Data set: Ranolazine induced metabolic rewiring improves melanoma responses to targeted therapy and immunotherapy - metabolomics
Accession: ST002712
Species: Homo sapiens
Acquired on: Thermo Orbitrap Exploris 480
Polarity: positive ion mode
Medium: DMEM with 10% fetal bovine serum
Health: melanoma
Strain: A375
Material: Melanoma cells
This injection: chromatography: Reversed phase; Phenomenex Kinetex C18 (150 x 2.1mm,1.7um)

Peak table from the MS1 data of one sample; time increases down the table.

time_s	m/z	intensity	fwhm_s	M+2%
111	270.243	5.8e4	19	-
111	221.154	4.6e4	2	-
111	99.512	9.4e5	3	-
111	155.107	3.6e5	82	-
111	245.138	3.6e5	2	-
111	405.238	2.7e5	81	-
111	89.008	2.6e5	4	-
111	285.131	2.0e5	2	-
111	216.196	1.8e5	1	-
111	257.168	1.6e5	2	-
111	199.988	1.5e5	33	-
111	253.141	1.1e5	4	-
111	270.042	7.5e4	1	-
111	204.123	7.3e4	2	-
111	273.134	6.7e4	2	-
111	303.058	6.6e4	9	-
111	195.102	6.4e4	11	-
111	202.126	5.5e4	2	-
111	332.171	5.3e4	1	-
111	536.166	4.7e4	5	-
112	255.120	4.4e5	2	-
112	111.522	3.9e5	4	-
112	115.964	3.3e5	4	-
112	156.991	2.8e5	4	-
112	113.017	2.2e5	4	-
112	232.191	1.8e5	2	-
112	111.519	1.6e5	4	-
112	112.520	1.5e5	3	-
112	283.115	1.5e5	3	-
112	215.128	1.4e5	2	-
112	158.986	1.3e5	4	-
112	318.191	9.8e4	3	-
112	102.092	9.3e4	11	-
112	178.991	9.1e4	12	-
112	555.368	8.8e4	1	-
112	237.109	8.5e4	7	-
112	253.104	7.7e4	4	-
112	200.201	6.4e4	18	-
112	181.988	6.3e4	4	-
112	100.014	6.1e4	3	-
112	114.017	5.7e4	4	-
112	287.233	5.4e4	1	-
112	143.959	5.1e4	2	-
112	91.006	5.0e4	29	-
112	178.086	4.9e4	69	-
112	215.164	4.9e4	2	-
112	90.507	6.6e5	4	-
112	109.522	3.9e5	4	-
112	184.986	3.7e5	5	-
112	100.510	3.6e5	5	-
112	91.505	2.9e5	4	-
112	169.122	2.2e5	7	-
112	330.163	1.9e5	82	-
112	139.988	1.8e5	4	-
112	411.199	1.7e5	2	-
112	117.960	1.5e5	5	-
112	112.967	8.6e4	4	-
112	355.136	6.2e4	2	-
112	224.989	5.5e4	5	-
112	229.107	5.4e4	2	-
112	107.086	4.8e4	5	-
112	184.133	1.6e5	4	-
112	281.100	6.6e4	5	-
112	367.136	6.1e4	3	-
112	101.509	5.7e4	4	-
112	149.988	4.5e4	2	-
113	169.086	3.5e5	5	-
113	98.014	2.2e5	4	-
113	265.105	1.5e5	3	-
113	260.149	1.1e5	2	-
113	202.144	8.5e4	3	-
113	119.528	8.0e4	5	-
113	209.115	7.3e4	5	-
113	243.123	6.7e4	5	-
113	278.160	6.4e4	3	-
113	116.107	5.9e4	6	-
113	225.112	5.9e4	2	-
113	99.512	9.0e5	2	-
113	194.115	8.7e5	4	-
113	223.988	5.2e5	12	-
113	309.126	2.7e5	1	-
113	341.157	2.0e5	4	-
113	355.064	1.5e5	2	-
113	186.981	1.5e5	5	-
113	325.126	1.1e5	3	-
113	419.264	9.7e4	2	-
113	355.173	7.6e4	7	-
113	141.983	7.6e4	6	-
113	283.227	6.8e4	6	-
113	140.996	6.6e4	5	-
113	182.962	5.4e4	4	-
113	153.993	5.0e4	3	-
113	295.151	1.6e5	4	-
113	441.188	1.1e5	16	-
113	397.183	9.2e4	7	-
113	287.148	8.8e4	4	-
113	399.199	6.6e4	5	-
113	259.154	1.6e5	6	-
113	383.204	1.3e5	10	-
113	469.241	7.0e4	2	-
113	327.179	6.7e4	6	-
113	271.079	6.2e4	2	-
113	268.264	5.8e4	12	-
113	155.993	4.5e4	1	-
114	273.167	1.0e6	2	-
114	251.185	7.9e5	2	-
114	223.169	1.0e5	2	-
114	209.117	9.4e4	6	-
114	225.112	8.1e4	4	-
114	359.170	7.1e4	1	-
114	310.113	6.3e4	20	-
114	339.178	6.2e4	6	-
114	98.060	5.9e4	73	-
114	137.133	9.4e5	2	-
114	127.112	4.4e5	2	-
114	81.070	2.1e5	2	-
114	271.151	1.9e5	1	-
114	188.201	1.4e5	1	-
114	284.058	1.4e5	1	-
114	325.162	8.9e4	6	-
114	321.131	8.6e4	4	-
114	336.202	8.4e4	3	-
114	155.143	6.6e4	2	-
114	335.147	5.2e4	2	-
114	167.070	5.0e4	19	-
114	381.152	4.7e4	3	-
114	243.088	6.6e5	1	-
114	441.246	4.0e5	3	-
114	213.112	1.5e5	5	-
114	95.086	1.3e5	73	-
114	293.136	1.2e5	5	-
114	311.146	1.0e5	6	-
114	316.175	9.4e4	3	-
114	235.094	7.6e4	5	-
114	283.154	6.9e4	4	-
114	207.138	6.6e4	7	-
114	170.154	5.0e4	2	-
114	217.180	4.6e4	1	-
114	269.136	4.7e5	2	-
114	198.149	2.1e5	2	-
114	216.159	1.4e5	2	-
114	238.141	1.2e5	1	-
114	401.253	1.2e5	2	-
114	139.075	1.2e5	4	-
114	177.164	7.7e4	1	-
114	435.295	4.8e4	3	-
114	403.250	4.6e4	1	-
115	339.141	4.8e5	2	-
115	327.217	2.4e5	2	-
115	262.238	1.7e5	1	-
115	299.149	1.5e5	2	-
115	337.162	1.4e5	4	-
115	288.181	1.3e5	2	-
115	291.196	1.3e5	2	-
115	97.065	1.1e5	8	-
115	271.115	1.1e5	4	-
115	309.206	1.1e5	4	-
115	291.120	1.0e5	3	-
115	201.112	1.0e5	5	-
115	445.277	7.9e4	1	-
115	315.180	7.6e4	5	-
115	351.178	7.3e4	6	-
115	343.174	6.1e4	8	-
115	213.185	5.8e4	1	-
115	456.126	5.2e4	1	-
115	357.152	4.8e4	1	-
115	260.222	5.5e5	2	-
115	334.186	2.5e5	2	-
115	267.156	1.8e5	3	-
115	272.149	1.8e5	2	-
115	227.164	1.8e5	3	-
115	158.190	1.3e5	1	-
115	165.091	1.2e5	4	-
115	277.105	1.1e5	2	-
115	286.165	7.6e4	3	-
115	139.112	7.0e4	7	-
115	218.139	6.5e4	1	-
115	365.157	5.4e4	4	-
115	244.227	8.7e5	1	-
115	345.227	5.3e5	1	-
115	90.008	2.3e5	2	-
115	128.107	1.4e5	4	-
115	332.207	1.2e5	5	-
115	395.168	8.5e4	4	-
115	155.993	7.6e4	5	-
115	265.141	4.6e4	1	-
116	115.076	8.8e5	4	-
116	114.073	7.3e5	9	-
116	229.141	3.1e5	2	-
116	207.159	2.5e5	4	-
116	199.169	1.5e5	3	-
116	208.131	1.3e5	2	-
116	226.217	1.0e5	4	-
116	390.212	7.8e4	4	-
116	313.163	7.4e4	6	-
116	439.230	7.0e4	6	-
116	302.196	6.8e4	4	-
116	346.186	6.4e4	4	-
116	383.168	6.3e4	6	-
116	369.189	6.0e4	6	-
116	297.170	6.0e4	2	-
116	207.099	5.7e4	2	-
116	228.159	5.1e4	2	-
116	274.165	4.2e5	2	-
116	279.120	2.3e5	2	-
116	211.133	2.0e5	4	-
116	276.144	1.9e5	2	-
116	413.266	1.6e5	7	-
116	281.100	1.4e5	1	-
116	257.138	1.2e5	4	-
116	111.081	1.1e5	10	-
116	279.157	9.9e4	4	-
116	395.204	9.7e4	4	-
116	610.184	6.7e4	10	-
116	235.133	6.0e4	2	-
116	230.139	5.2e4	2	-
116	186.149	4.4e5	77	-
116	331.209	4.0e5	2	-
116	171.102	1.6e5	8	-
116	326.254	1.2e5	1	-
116	379.173	7.2e4	5	-
116	179.064	6.6e4	11	-
116	417.212	5.3e4	21	-
116	309.227	5.6e5	2	-
116	359.327	2.2e5	1	-
116	251.125	1.7e5	3	-
116	142.123	1.5e5	5	-
116	331.248	1.0e5	2	-
116	313.237	9.7e4	3	-
116	239.089	8.4e4	2	-
116	351.141	7.8e4	5	-
116	193.122	7.5e4	8	-
116	217.034	7.3e4	31	-
116	409.183	6.9e4	6	-
116	307.151	6.0e4	2	-
116	453.246	5.7e4	2	-
117	127.112	5.8e5	2	-
117	107.070	3.7e5	2	-
117	90.008	2.3e5	1	-
117	145.122	2.2e5	2	-
117	332.170	1.4e5	2	-
117	246.170	1.2e5	2	-
117	371.240	1.2e5	2	-
117	195.138	1.1e5	9	-
117	337.126	1.0e5	3	-
117	177.127	9.7e4	3	-
117	125.096	9.6e4	8	-
117	180.159	9.0e4	1	-
117	502.293	8.8e4	8	-
117	223.133	8.6e4	9	-
117	140.068	8.2e4	13	-
117	369.352	6.9e4	9	-
117	202.144	6.1e4	3	-
117	179.103	5.2e4	2	-
117	393.189	4.5e4	2	-
117	212.165	3.4e5	1	-
117	230.175	3.0e5	1	-
117	89.060	1.6e5	2	-
117	252.157	1.4e5	1	-
117	197.117	1.0e5	11	-
117	262.165	8.4e4	2	-
117	110.023	7.6e4	4	-
117	406.242	7.2e4	12	-
117	544.340	6.6e4	2	-
117	267.195	6.0e4	7	-
117	255.196	5.4e4	73	-
117	99.044	4.9e4	3	-
117	83.086	4.5e4	1	-
117	367.209	7.3e5	2	-
117	227.128	2.0e5	9	-
117	167.107	1.8e5	9	-
117	199.180	1.5e5	37	-
117	362.226	1.3e5	12	-
117	283.151	1.1e5	2	-
117	179.107	9.2e4	12	-
117	401.217	8.7e4	4	-
117	327.217	4.6e5	2	-
117	211.169	4.4e5	2	-
117	251.162	3.9e5	2	-
117	349.259	2.0e5	2	-
117	119.014	1.7e5	11	-
117	381.188	1.5e5	4	-
117	193.159	1.5e5	2	-
117	243.159	9.0e4	8	-
117	242.175	6.7e4	1	-
117	276.180	5.6e4	2	-
118	237.149	1.1e5	8	-
118	225.149	8.3e4	9	-
118	436.254	6.8e4	1	-
118	233.078	2.5e5	2	-
118	183.138	1.1e5	10	-
118	153.127	9.6e4	2	-
118	249.110	8.8e4	2	-
118	441.210	7.5e4	3	-
118	357.301	6.9e4	2	-
118	302.160	6.6e4	2	-
118	211.097	6.5e4	9	-
118	287.185	6.1e4	2	-
118	325.201	5.7e4	3	-
118	183.078	7.4e5	2	-
118	90.008	2.2e5	2	-
118	129.127	1.3e5	2	-
118	452.314	1.2e5	5	-
118	155.047	9.1e4	1	-
118	155.994	8.1e4	3	-
118	268.063	7.4e4	2	-
118	221.154	7.4e4	6	-
118	285.170	6.6e4	6	-
118	224.988	5.8e4	4	-
119	552.338	2.3e5	1	-
119	216.196	2.2e5	1	-
119	239.128	1.4e5	7	-
119	596.364	1.3e5	1	-
119	246.134	8.9e4	2	-
119	143.107	8.6e4	55	-
119	480.308	5.3e4	2	-
119	360.202	5.2e4	3	-
119	455.168	9.0e5	1	-
119	329.280	7.0e5	2	-
119	301.285	7.0e5	1	-
119	450.212	6.5e5	1	-
119	316.285	6.2e5	1	-
119	420.259	4.8e5	2	-
119	200.165	4.5e5	2	-
119	464.285	4.4e5	2	-
119	376.233	4.1e5	2	-
119	508.312	3.6e5	2	-
119	318.191	3.3e5	2	-
119	433.186	2.9e5	2	-
119	99.014	2.5e5	7	-
119	415.233	1.6e5	2	-
119	450.270	1.2e5	1	-
119	687.216	1.2e5	3	-
119	335.106	1.1e5	1	-
119	320.207	1.0e5	3	-
119	258.206	9.9e4	2	-
119	359.207	9.0e4	2	-
119	213.185	4.6e4	2	-
119	290.269	6.0e5	2	-
119	384.296	1.9e5	2	-
119	419.756	1.7e5	5	-
119	116.524	1.5e5	6	-
119	367.269	1.3e5	1	-
119	389.251	1.1e5	2	-
119	323.147	1.1e5	2	-
119	112.520	9.6e4	3	-
119	265.201	8.1e4	2	-
119	201.149	6.4e4	6	-
119	253.180	5.4e4	4	-
119	266.173	3.1e5	1	-
119	195.993	2.1e5	21	-
119	362.217	1.7e5	2	-
119	87.081	1.4e5	3	-
119	367.173	1.4e5	3	-
119	414.333	1.3e5	2	-
119	318.300	1.1e5	2	-
119	207.124	9.5e4	2	-
119	152.016	6.8e4	2	-
119	69.070	5.7e4	2	-
119	267.268	5.4e4	4	-
119	113.096	4.8e4	1	-
120	186.222	7.1e5	2	-
120	171.149	4.8e5	92	-
120	90.008	2.7e5	1	-
120	369.264	2.4e5	2	-
120	99.055	1.5e5	11	-
120	250.619	1.4e5	2	-
120	247.166	1.3e5	11	-
120	327.180	1.3e5	2	-
120	462.343	1.2e5	2	-
120	438.298	1.1e5	4	-
120	348.202	9.8e4	5	-
120	133.079	6.7e4	1	-
120	279.232	6.5e4	18	-
120	241.216	5.5e4	2	-
120	357.803	5.1e4	2	-
120	422.311	8.5e5	2	-
120	399.764	3.6e5	4	-
120	84.510	3.5e5	4	-
120	352.291	3.1e5	4	-
120	254.248	2.8e5	3	-
120	167.999	1.4e5	6	-
120	443.241	1.3e5	2	-
120	181.122	1.3e5	10	-
120	135.081	9.7e4	2	-
120	253.144	9.3e4	7	-
120	183.021	8.5e4	8	-
120	267.159	7.7e4	5	-
120	820.586	7.6e4	2	-
120	730.574	7.4e4	2	-
120	118.528	3.7e5	73	-
120	151.112	2.9e5	2	-
120	334.295	1.7e5	2	-
120	152.995	9.9e4	12	-
120	297.168	9.9e4	4	-
120	207.018	9.4e4	10	-
120	184.133	8.0e4	2	-
120	789.611	7.0e4	2	-
120	182.962	6.2e4	2	-
120	117.028	5.0e4	1	-
